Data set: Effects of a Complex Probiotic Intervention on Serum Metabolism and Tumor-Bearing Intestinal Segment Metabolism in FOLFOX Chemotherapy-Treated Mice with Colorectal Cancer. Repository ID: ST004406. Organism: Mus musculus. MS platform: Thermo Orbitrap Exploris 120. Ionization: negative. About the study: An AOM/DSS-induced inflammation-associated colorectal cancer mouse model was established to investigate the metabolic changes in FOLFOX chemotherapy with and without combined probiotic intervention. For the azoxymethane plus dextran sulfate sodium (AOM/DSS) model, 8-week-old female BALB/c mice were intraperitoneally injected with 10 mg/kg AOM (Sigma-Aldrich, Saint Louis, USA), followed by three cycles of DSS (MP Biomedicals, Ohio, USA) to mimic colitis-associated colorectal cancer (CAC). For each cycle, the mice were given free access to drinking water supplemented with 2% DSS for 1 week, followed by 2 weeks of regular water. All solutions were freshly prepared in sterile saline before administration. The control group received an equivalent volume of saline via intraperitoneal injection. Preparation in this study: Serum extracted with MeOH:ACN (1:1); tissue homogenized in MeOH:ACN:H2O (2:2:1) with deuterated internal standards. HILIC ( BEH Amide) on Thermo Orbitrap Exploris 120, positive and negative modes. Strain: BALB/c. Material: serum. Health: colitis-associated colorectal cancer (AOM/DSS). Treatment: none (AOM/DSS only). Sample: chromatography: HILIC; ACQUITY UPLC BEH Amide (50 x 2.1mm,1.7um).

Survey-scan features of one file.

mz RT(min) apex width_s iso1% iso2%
905.562 2.04 4.9e5 3 - -
267.072 2.04 4.4e5 5 - -
247.013 2.04 4.3e5 3 - -
275.057 2.04 3.9e5 3 - -
786.525 2.04 3.6e5 5 - -
598.370 2.04 3.1e5 6 - -
610.370 2.05 1.3e6 4 31 -
474.261 2.05 6.3e5 3 - -
632.354 2.05 5.9e5 5 32 -
537.254 2.05 5.3e5 3 - -
510.235 2.05 4.1e5 3 - -
553.229 2.05 4.1e5 3 - -
146.982 2.05 3.5e5 7 - -
526.208 2.05 3.2e5 3 - -
788.540 2.05 2.4e5 4 - -
419.046 2.05 1.0e5 6 - -
612.386 2.06 1.7e6 5 33 -
450.261 2.06 7.2e5 3 - -
277.023 2.06 5.5e5 8 - -
656.355 2.06 3.1e5 4 - -
174.001 2.06 2.6e5 8 - -
288.985 2.06 2.6e5 7 - -
261.046 2.06 1.8e5 7 - -
791.589 2.06 1.5e5 5 - -
313.050 2.06 1.1e5 5 - -
901.541 2.08 1.3e6 3 63 14
115.020 2.08 1.2e6 7 - -
71.014 2.08 9.5e5 4 - -
291.056 2.08 8.9e5 5 23 23
269.978 2.08 2.7e5 5 - -
305.142 2.08 2.5e5 3 - -
281.238 2.08 2.1e5 3 - -
223.008 2.08 2.0e5 5 - -
148.979 2.08 2.0e5 5 - -
257.818 2.08 1.8e5 3 - -
252.979 2.08 1.3e5 6 - -
223.797 2.08 1.2e5 12 - -
72.993 2.08 1.2e5 5 - -
381.083 2.08 9.9e4 3 - -
197.807 2.09 1.5e6 4 - -
438.297 2.09 1.4e6 3 - -
195.810 2.09 1.1e6 4 - -
89.015 2.09 9.6e5 3 - -
199.804 2.09 8.9e5 4 - -
179.055 2.09 8.0e5 4 - -
672.350 2.09 6.0e5 3 - -
190.051 2.09 5.9e5 7 - -
270.974 2.09 4.9e5 7 - -
542.345 2.09 3.8e5 3 - -
114.024 2.09 3.7e5 4 - -
397.072 2.09 3.4e5 3 - -
201.801 2.09 2.5e5 3 - -
846.583 2.09 2.4e5 6 - -
642.340 2.09 2.0e5 3 - -
925.747 2.09 1.9e5 3 - -
189.054 2.09 1.4e5 5 - -
263.058 2.09 1.1e5 6 - -
874.614 2.09 1.1e5 5 - -
144.066 2.10 5.7e5 3 - -
295.190 2.10 3.4e5 4 - -
297.206 2.10 2.6e5 7 - -
119.946 2.10 2.6e5 19 - -
600.350 2.10 2.0e5 3 - -
162.956 2.10 1.6e5 7 - -
648.349 2.11 1.1e6 3 47 -
417.118 2.11 8.9e5 2 - -
330.202 2.11 8.9e5 3 23 -
621.313 2.11 1.6e5 3 - -
269.211 2.11 1.0e5 20 - -
618.339 2.12 1.0e6 3 32 -
295.129 2.12 7.5e5 3 - -
620.354 2.12 2.2e5 3 - -
274.061 2.12 8.5e4 8 - -
540.272 2.13 5.7e5 3 - -
530.277 2.13 4.6e5 3 25 -
285.206 2.13 4.0e5 5 - -
273.170 2.13 3.0e5 4 - -
467.300 2.13 1.7e5 3 - -
844.604 2.13 1.6e5 11 46 -
187.059 2.13 1.5e5 5 - -
142.050 2.13 1.3e5 3 - -
213.016 2.13 1.3e5 8 - -
395.096 2.13 1.1e5 5 - -
162.982 2.13 1.1e5 14 - -
99.008 2.13 1.1e5 13 - -
1099.758 2.13 1.0e5 2 - -
581.363 2.13 1.0e5 5 - -
628.381 2.14 1.2e6 3 30 -
249.078 2.14 7.4e5 4 - -
574.326 2.14 2.8e5 3 - -
601.346 2.14 2.7e5 3 - -
840.573 2.14 1.3e5 11 50 -
761.579 2.14 1.2e5 7 43 -
683.099 2.14 1.0e5 51 42 -
186.087 2.14 9.7e4 6 - -
226.012 2.14 9.1e4 8 - -
241.092 2.14 7.8e4 3 - -
603.348 2.14 7.0e4 4 - -
146.024 2.14 7.0e4 10 - -
415.305 2.14 6.8e4 7 - -
88.004 2.14 6.2e4 8 - -
162.838 2.14 3.3e4 8 - -
516.271 2.15 6.4e5 3 21 -
151.061 2.15 4.1e5 5 - -
816.573 2.15 2.5e5 11 66 -
619.456 2.15 2.1e5 8 45 -
248.082 2.15 2.1e5 3 - -
281.175 2.15 1.4e5 6 - -
245.092 2.15 1.3e5 16 24 -
131.071 2.15 1.2e5 3 - -
121.029 2.15 1.2e5 37 - -
234.975 2.15 1.0e5 7 - -
254.220 2.15 1.0e5 14 - -
97.040 2.15 7.8e4 6 - -
604.287 2.15 6.9e4 9 - -
253.030 2.15 5.1e4 29 - -
79.957 2.15 4.0e4 10 - -
222.968 2.15 3.6e4 4 - -
141.016 2.17 1.4e6 5 - -
155.009 2.17 8.2e5 3 - -
594.339 2.17 5.0e5 3 32 -
111.020 2.17 4.9e5 3 - -
296.072 2.17 4.5e5 4 - -
216.980 2.17 3.3e5 3 - -
269.054 2.17 2.0e5 4 - -
222.076 2.17 1.8e5 3 - -
624.350 2.17 1.5e5 3 - -
165.837 2.17 1.2e5 8 - -
225.926 2.17 1.0e5 17 - -
305.123 2.17 9.0e4 4 - -
247.062 2.17 7.7e4 11 - -
626.344 2.17 7.3e4 4 - -
298.988 2.17 6.2e4 4 - -
189.034 2.17 5.7e4 3 - -
233.077 2.17 5.6e4 4 - -
819.592 2.17 5.1e4 9 - -
237.185 2.17 4.0e4 15 - -
158.988 2.17 3.5e4 5 - -
134.894 2.18 5.6e5 16 - -
445.076 2.18 3.4e5 3 - -
239.986 2.18 2.8e5 3 - -
136.891 2.18 2.2e5 14 - -
158.060 2.18 1.6e5 9 - -
508.072 2.18 1.0e5 3 - -
868.604 2.18 7.1e4 10 - -
300.066 2.18 6.7e4 4 - -
225.795 2.18 6.1e4 5 - -
220.178 2.18 5.7e4 19 - -
271.227 2.18 4.5e4 11 - -
125.035 2.18 3.7e4 12 - -
407.279 2.19 1.0e6 4 27 -
283.190 2.19 9.3e5 6 19 -
104.043 2.19 9.2e5 3 - -
600.350 2.19 3.7e5 4 - -
215.053 2.19 3.3e5 3 - -
147.066 2.19 2.8e5 3 - -
573.315 2.19 2.0e5 4 - -
245.083 2.19 1.8e5 3 - -
546.295 2.19 1.5e5 4 - -
389.290 2.19 1.3e5 64 - -
241.118 2.19 9.8e4 3 - -
319.227 2.19 7.7e4 12 - -
311.185 2.19 7.3e4 6 - -
118.992 2.19 6.9e4 14 - -
171.102 2.19 6.0e4 22 - -
160.061 2.19 5.6e4 5 - -
223.027 2.19 4.2e4 39 - -
138.019 2.19 3.7e4 14 - -
189.040 2.20 1.2e6 3 - -
287.057 2.20 2.7e5 3 - -
596.354 2.20 1.7e5 4 - -
231.067 2.20 9.0e4 6 - -
173.025 2.20 8.3e4 14 - -
635.281 2.20 8.1e4 10 - -
142.020 2.20 7.9e4 6 - -
135.894 2.20 7.0e4 10 - -
133.050 2.20 6.0e4 4 - -
199.170 2.20 6.0e4 42 - -
221.800 2.20 5.5e4 11 - -
177.040 2.20 5.5e4 15 - -
240.035 2.20 5.0e4 35 - -
634.334 2.20 4.9e4 4 - -
92.025 2.20 4.5e4 11 - -
296.194 2.20 4.2e4 4 - -
259.815 2.20 3.8e4 3 - -
496.303 2.21 1.1e6 3 29 -
246.991 2.21 9.2e5 4 - -
255.159 2.21 8.4e5 4 16 -
109.040 2.21 3.6e5 10 - -
257.175 2.21 2.0e5 5 - -
243.898 2.21 1.4e5 15 - -
415.196 2.21 1.4e5 3 - -
187.027 2.21 9.9e4 5 - -
148.970 2.21 4.4e4 26 - -
171.056 2.21 3.9e4 21 - -
167.836 2.21 3.6e4 10 - -
586.276 2.21 3.3e4 6 - -
293.211 2.21 3.0e4 12 - -
227.128 2.21 2.8e4 4 - -
302.054 2.22 4.0e5 3 - -
